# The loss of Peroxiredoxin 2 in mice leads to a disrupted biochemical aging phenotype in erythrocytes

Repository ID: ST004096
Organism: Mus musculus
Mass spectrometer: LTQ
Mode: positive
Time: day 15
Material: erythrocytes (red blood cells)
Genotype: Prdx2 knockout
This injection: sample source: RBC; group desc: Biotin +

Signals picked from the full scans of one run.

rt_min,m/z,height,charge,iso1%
1.14,301.0,1.9e4,-,-
1.14,286.9,1.9e4,-,-
1.14,429.1,1.4e4,-,-
1.14,238.0,1.2e4,-,-
1.14,191.1,1.5e4,-,-
1.15,229.1,1.5e4,-,-
1.15,228.1,1.2e4,-,-
1.15,290.1,1.4e4,-,-
1.16,923.8,6.2e4,-,-
1.16,670.8,6.0e4,-,-
1.16,113.2,2.4e4,-,-
1.16,330.1,1.7e4,-,-
1.16,392.8,1.4e4,-,-
1.17,251.1,3.2e4,-,-
1.17,443.6,8.4e4,-,-
1.17,656.0,6.3e4,-,-
1.17,350.0,2.6e4,-,-
1.17,292.1,1.9e4,-,-
1.17,371.0,1.5e4,-,-
1.17,112.2,1.2e4,-,-
1.17,962.6,1.1e4,-,-
1.18,273.0,3.8e4,-,-
1.18,289.0,1.8e4,-,-
1.18,231.1,1.3e4,-,-
1.19,197.0,3.6e4,-,-
1.20,428.0,2.4e4,-,-
1.21,223.9,2.7e4,-,-
1.21,744.0,1.6e4,-,-
1.21,215.0,1.6e4,-,-
1.21,110.4,1.2e4,-,-
1.23,136.1,2.3e4,-,-
1.23,697.0,1.3e4,1,27
1.24,683.1,2.2e4,-,-
1.24,506.4,2.5e4,1,32
1.24,374.1,1.2e4,-,-
1.25,354.2,1.6e4,-,-
1.25,404.1,1.5e4,-,-
1.25,383.2,3.2e4,1,20
1.26,247.1,1.8e4,-,-
1.27,344.1,3.9e4,1,21
1.27,205.1,3.6e4,-,-
1.27,121.1,3.4e4,-,-
1.27,352.1,1.2e4,-,-
1.28,160.1,1.6e4,-,-
1.28,366.1,1.1e4,-,-
1.28,329.5,1.1e4,-,-
1.29,225.1,1.1e4,-,-
1.29,287.0,1.1e4,-,-
1.30,213.0,2.5e4,-,-
1.30,222.0,1.3e4,-,-
1.30,229.1,1.3e4,-,-
1.30,122.2,1.1e4,-,-
1.30,129.1,7.6e4,-,-
1.30,145.1,4.9e4,-,-
1.30,279.0,4.3e4,1,25
1.30,470.1,3.3e4,1,34
1.30,235.0,2.7e4,1,21
1.30,209.2,2.6e4,-,-
1.30,578.8,1.3e4,-,-
1.31,130.1,7.6e4,-,-
1.31,147.1,5.6e4,-,-
1.31,148.1,3.5e4,-,-
1.31,146.1,1.7e4,-,-
1.32,274.1,2.2e4,-,-
1.32,131.1,2.0e4,-,-
1.32,194.1,1.5e4,-,-
1.32,237.1,1.1e4,-,-
1.33,167.0,4.3e4,-,-
1.33,166.1,4.0e4,-,-
1.33,234.0,3.9e4,-,-
1.33,162.1,1.8e4,-,-
1.33,216.1,1.5e4,-,-
1.33,134.1,1.4e4,-,-
1.33,288.1,1.2e4,-,-
1.33,176.1,1.1e4,-,-
1.33,276.1,2.2e4,-,-
1.33,424.1,1.2e4,-,-
1.34,370.3,5.6e4,-,-
1.34,292.0,2.5e4,-,-
1.34,397.2,2.5e4,-,-
1.34,398.2,2.3e4,-,-
1.34,408.0,1.6e4,-,-
1.34,664.1,1.5e4,-,-
1.34,403.1,1.4e4,-,-
1.35,390.5,4.4e4,-,-
1.35,639.6,4.0e4,-,-
1.35,640.6,3.4e4,-,-
1.35,246.0,3.1e4,-,-
1.35,503.9,2.8e4,-,-
1.35,580.0,2.8e4,-,-
1.35,416.0,2.8e4,-,-
1.35,326.3,2.6e4,1,24
1.35,336.1,2.3e4,-,-
1.35,277.2,2.1e4,-,-
1.35,402.2,1.7e4,-,-
1.35,651.2,1.6e4,-,-
1.35,182.1,8.2e4,-,-
1.35,355.1,4.0e4,1,18
1.35,399.9,3.7e4,-,-
1.35,922.9,3.4e4,-,-
1.35,320.1,3.3e4,1,19
1.35,335.2,2.3e4,-,-
1.35,429.3,2.1e4,1,39
1.35,313.0,2.0e4,-,-
1.35,409.0,1.6e4,-,-
1.35,346.0,1.6e4,-,-
1.36,310.8,1.7e4,-,-
1.36,401.3,1.6e4,-,-
1.36,545.1,1.2e4,-,-
1.36,352.1,1.1e4,-,-
1.37,174.1,3.7e4,-,-
1.37,347.3,2.0e4,-,-
1.37,193.1,1.2e4,-,-
1.38,344.1,1.4e4,-,-
1.39,262.1,3.2e4,-,-
1.39,329.2,2.1e4,-,-
1.40,328.1,3.0e4,-,-
1.40,226.1,1.6e4,-,-
1.40,229.1,1.2e4,-,-
1.40,238.1,2.1e4,-,-
1.40,216.3,1.2e4,-,-
1.41,205.1,3.6e4,-,-
1.41,180.2,3.3e4,-,-
1.41,209.2,2.2e4,-,-
1.41,232.0,2.0e4,-,-
1.41,179.0,1.5e4,-,-
1.41,329.9,1.2e4,-,-
1.42,219.1,1.3e4,-,-
1.42,218.1,3.0e4,-,-
1.42,278.3,1.1e4,-,-
1.43,322.1,3.7e4,1,23
1.44,159.1,2.0e4,-,-
1.44,176.0,1.3e4,-,-
1.45,268.1,2.9e4,-,-
1.45,178.0,2.1e4,-,-
1.45,144.1,1.2e4,-,-
1.45,239.1,1.1e4,-,-
1.45,173.0,3.0e4,-,-
1.45,134.1,1.7e4,-,-
1.47,164.0,3.7e4,-,-
1.47,165.0,2.2e4,-,-
1.47,190.1,1.6e4,-,-
1.48,121.1,5.7e4,-,-
1.48,177.0,1.6e4,-,-
1.49,366.1,2.0e4,-,-
1.49,380.2,1.3e4,-,-
1.50,241.1,3.7e4,-,-
1.50,248.0,1.3e4,-,-
1.50,528.8,8.3e4,1,37
1.50,157.1,5.5e4,-,-
1.50,401.5,2.0e4,-,-
1.50,320.9,1.8e4,-,-
1.50,291.1,1.7e4,-,-
1.50,700.9,1.6e4,-,-
1.50,590.0,1.3e4,-,-
1.50,344.8,1.2e4,-,-
1.50,413.5,1.2e4,-,-
1.50,330.9,1.1e4,-,-
1.51,267.1,1.9e4,-,-
1.51,235.9,1.6e4,-,-
1.51,283.0,1.3e4,-,-
1.52,265.9,3.2e4,-,-
1.52,265.1,1.9e4,-,-
1.52,303.0,1.2e4,-,-
1.53,262.1,1.8e4,-,-
1.53,237.1,1.2e4,-,-
1.55,444.1,1.8e4,-,-
1.55,208.0,1.4e4,-,-
1.55,125.2,1.2e4,-,-
1.55,259.9,1.1e4,-,-
1.58,466.1,2.5e4,-,-
1.60,411.1,1.6e4,-,-
1.61,204.1,2.7e4,-,-
1.61,162.1,2.1e4,-,-
1.61,226.1,1.5e4,-,-
1.62,259.6,1.4e4,-,-
1.63,221.1,1.5e4,-,-
1.63,222.0,1.3e4,-,-
1.63,410.2,1.2e4,-,-
1.63,323.2,3.5e4,-,-
1.63,645.1,1.5e4,1,33
1.64,336.9,5.2e4,1,19
1.64,165.0,2.8e4,-,-
1.65,187.0,5.1e4,-,-
1.65,203.0,1.6e4,-,-
1.66,352.1,1.6e4,1,32
1.66,278.3,1.4e4,-,-
1.66,286.0,1.3e4,-,-
1.66,205.1,3.3e4,-,-
1.66,351.9,1.8e4,1,29
1.68,538.1,1.5e4,1,17
1.68,144.1,1.4e4,-,-
1.69,173.0,3.3e4,-,-
1.70,134.2,4.6e4,-,-
1.70,117.1,2.8e4,-,-
1.71,243.1,1.5e4,-,-
1.71,209.1,2.9e4,-,-
1.72,240.1,2.3e4,-,-
1.73,216.2,1.5e4,-,-
1.73,239.1,1.2e4,-,-
1.74,161.0,1.6e4,-,-
1.74,233.2,1.5e4,-,-
1.77,329.8,1.5e4,-,-
1.78,394.4,4.4e4,-,-
1.79,191.1,3.5e4,-,-
1.79,231.0,1.2e4,-,-
1.80,121.1,6.7e4,-,-
1.80,184.0,2.1e4,-,-
1.81,160.1,1.4e4,-,-
1.81,410.8,1.3e4,-,-
1.82,105.1,2.3e4,-,-
1.82,122.2,1.3e4,-,-
1.82,185.1,6.0e4,-,-
1.84,240.1,1.6e4,-,-
1.85,302.2,4.0e4,1,31
1.85,243.3,2.6e4,-,-
1.85,389.8,1.3e4,-,-
1.85,274.1,1.2e4,-,-
1.85,309.0,1.2e4,-,-
1.85,272.0,1.1e4,-,-
1.86,567.9,8.1e4,1,25
1.86,287.1,2.6e4,-,-
1.86,308.0,2.5e4,-,-
1.86,368.1,2.5e4,-,-
1.86,280.0,1.9e4,-,-
1.86,305.1,1.6e4,1,28
1.86,361.0,1.4e4,-,-
1.86,354.1,1.4e4,1,28
1.86,566.7,1.3e4,-,-
1.86,393.6,1.3e4,-,-
1.86,451.9,1.2e4,-,-
1.86,234.0,6.2e4,-,-
1.86,330.1,4.5e4,1,29
1.86,346.0,4.0e4,-,-
1.86,329.2,1.4e4,-,-
1.87,419.1,1.3e4,1,26
1.88,432.1,2.0e4,1,35
1.89,225.1,1.8e4,-,-
1.90,380.1,2.1e4,-,-
1.90,101.2,1.9e4,-,-
1.90,118.2,1.8e4,-,-
1.93,411.7,1.9e4,-,-
1.93,475.0,1.7e4,1,19
1.94,160.1,1.6e4,-,-
1.96,436.1,3.7e4,1,26
1.97,245.1,1.8e4,-,-
1.98,217.1,6.0e4,-,-
1.98,209.1,3.2e4,-,-
1.98,240.1,1.8e4,-,-
1.98,246.0,1.6e4,-,-
1.99,231.1,8.6e4,-,-
2.01,115.2,3.0e4,-,-
2.01,419.2,1.4e4,-,-
2.02,316.3,3.0e4,1,17
2.02,411.3,2.5e4,-,-
2.02,207.1,1.5e4,-,-
2.04,242.1,2.5e4,-,-
2.05,394.4,3.5e4,-,-
2.06,445.1,5.3e4,1,17
2.06,134.2,2.2e4,-,-
2.08,205.1,3.6e4,-,-
2.09,206.1,2.3e4,-,-
2.10,228.9,5.6e4,-,-
2.10,230.0,2.0e4,-,-
2.12,121.1,6.5e4,-,-
2.12,279.0,3.5e4,-,-
2.12,392.0,1.3e4,1,36
2.13,279.9,7.9e4,1,12
2.13,216.1,1.6e4,-,-
2.15,410.1,1.3e4,-,-
2.18,146.0,7.0e4,-,-
2.18,208.1,1.7e4,-,-
2.20,300.2,3.8e4,1,33
2.22,232.1,3.7e4,-,-
2.22,603.8,3.2e4,-,-
2.22,604.8,3.1e4,1,11
2.22,681.0,2.1e4,-,-
2.22,340.8,2.1e4,-,-
2.22,518.1,2.1e4,-,-
2.22,307.2,1.8e4,-,-
2.22,312.2,1.7e4,-,-
2.22,294.1,1.2e4,-,-
2.22,442.9,1.2e4,-,-
2.22,326.3,1.1e4,-,-
2.22,890.1,1.2e4,-,-
2.22,339.7,1.2e4,-,-
2.22,335.2,1.1e4,1,28
2.22,309.0,1.1e4,-,-
2.23,354.3,2.3e4,-,-
2.23,343.8,1.2e4,-,-
2.23,318.1,1.1e4,-,-
2.24,298.1,4.8e4,1,24
2.24,117.1,2.5e4,-,-
2.24,134.1,2.3e4,-,-
2.24,255.3,1.6e4,-,-
2.25,205.1,6.8e4,-,-
2.26,256.1,6.8e4,1,17
2.26,261.0,1.3e4,-,-
2.26,384.8,1.2e4,-,-
2.26,445.0,3.9e4,1,21
2.26,194.1,3.0e4,-,-
2.26,411.4,2.4e4,-,-
2.26,253.1,1.8e4,-,-
2.27,316.2,7.6e4,1,18
2.27,275.1,3.8e4,1,24
2.28,164.0,5.1e4,-,-
2.28,284.1,2.6e4,-,-
2.28,176.0,2.6e4,-,-
2.28,289.1,1.2e4,-,-
2.29,244.0,2.9e4,-,-
2.31,148.2,2.7e4,-,-
2.31,245.1,2.3e4,-,-
2.31,239.2,2.0e4,-,-
2.32,121.1,6.0e4,-,-
2.33,300.2,4.5e4,-,-
2.33,300.9,2.4e4,-,-
2.34,445.1,5.1e4,-,-
2.34,246.1,1.9e4,-,-
2.35,224.0,3.2e4,-,-
2.35,390.6,1.1e4,-,-
2.37,157.1,2.6e4,-,-
2.37,446.2,1.2e4,-,-
2.38,155.1,2.2e4,-,-
2.39,259.9,1.7e4,-,-
2.41,177.0,2.3e4,-,-
2.41,533.1,1.3e4,1,21
2.42,394.4,4.9e4,-,-
2.42,154.1,1.3e4,-,-
2.42,126.2,1.1e4,-,-
2.42,127.2,7.2e4,-,-
2.42,140.2,4.4e4,-,-
2.42,137.1,1.7e4,-,-
2.42,125.1,1.4e4,-,-
2.45,411.6,4.2e4,-,-
2.45,445.1,3.2e4,1,20
2.45,468.1,2.3e4,1,28
2.46,411.0,3.1e4,-,-
2.47,416.2,1.9e4,-,-
2.48,136.1,5.3e4,-,-
2.48,278.2,1.4e4,-,-
2.48,242.1,1.2e4,-,-
2.48,113.2,1.1e4,-,-
2.49,261.1,2.9e4,-,-
2.49,410.5,2.2e4,-,-
2.49,259.9,1.5e4,-,-
2.49,507.7,1.5e4,1,31
2.50,200.9,8.4e4,-,-
2.50,206.0,6.3e4,-,-
2.50,300.1,5.2e4,-,-
2.50,200.1,3.6e4,-,-
2.50,301.0,1.8e4,-,-
2.50,305.1,1.2e4,-,-
2.50,441.8,1.1e4,-,-
2.50,319.1,2.9e4,1,21
2.50,297.1,1.6e4,-,-
2.52,328.1,3.8e4,-,-
2.52,160.1,2.0e4,-,-
2.52,161.0,1.8e4,-,-
2.52,329.3,1.8e4,-,-
2.52,225.1,1.3e4,-,-
2.52,122.2,1.3e4,-,-
2.52,105.1,2.2e4,-,-
2.53,230.0,1.5e4,-,-
2.54,474.1,2.0e4,1,40
2.55,394.4,4.0e4,-,-
2.57,199.0,7.5e4,-,-
2.57,411.6,3.6e4,-,-
2.57,228.0,2.2e4,-,-
2.57,215.0,2.0e4,-,-
2.57,222.0,1.2e4,-,-
2.57,214.0,3.9e4,-,-
2.57,284.1,3.6e4,-,-
2.57,227.2,3.6e4,-,-
2.57,219.1,3.0e4,-,-
2.57,258.0,2.5e4,-,-
2.57,257.0,1.6e4,-,-
2.57,128.2,1.4e4,-,-
2.57,274.9,1.2e4,-,-
2.58,179.1,3.6e4,-,-
2.58,267.1,1.4e4,-,-
2.59,193.1,2.3e4,-,-
2.60,192.1,8.5e4,-,-
2.60,261.1,8.0e4,1,16
2.60,229.0,2.8e4,-,-
2.60,585.9,2.0e4,1,26
2.60,448.6,1.6e4,1,16
2.60,584.0,1.6e4,-,-
2.60,221.1,1.4e4,-,-
2.60,447.7,1.1e4,-,-
2.60,270.1,1.1e4,-,-
2.60,358.0,7.9e4,-,-
2.60,337.8,7.1e4,1,15
2.60,190.1,5.5e4,-,-
2.60,299.9,4.6e4,-,-
2.60,299.2,3.6e4,-,-
2.60,354.2,2.9e4,-,-
2.60,439.0,2.6e4,-,-
2.60,357.1,2.4e4,-,-
2.60,335.2,2.4e4,-,-
2.60,272.2,2.3e4,-,-
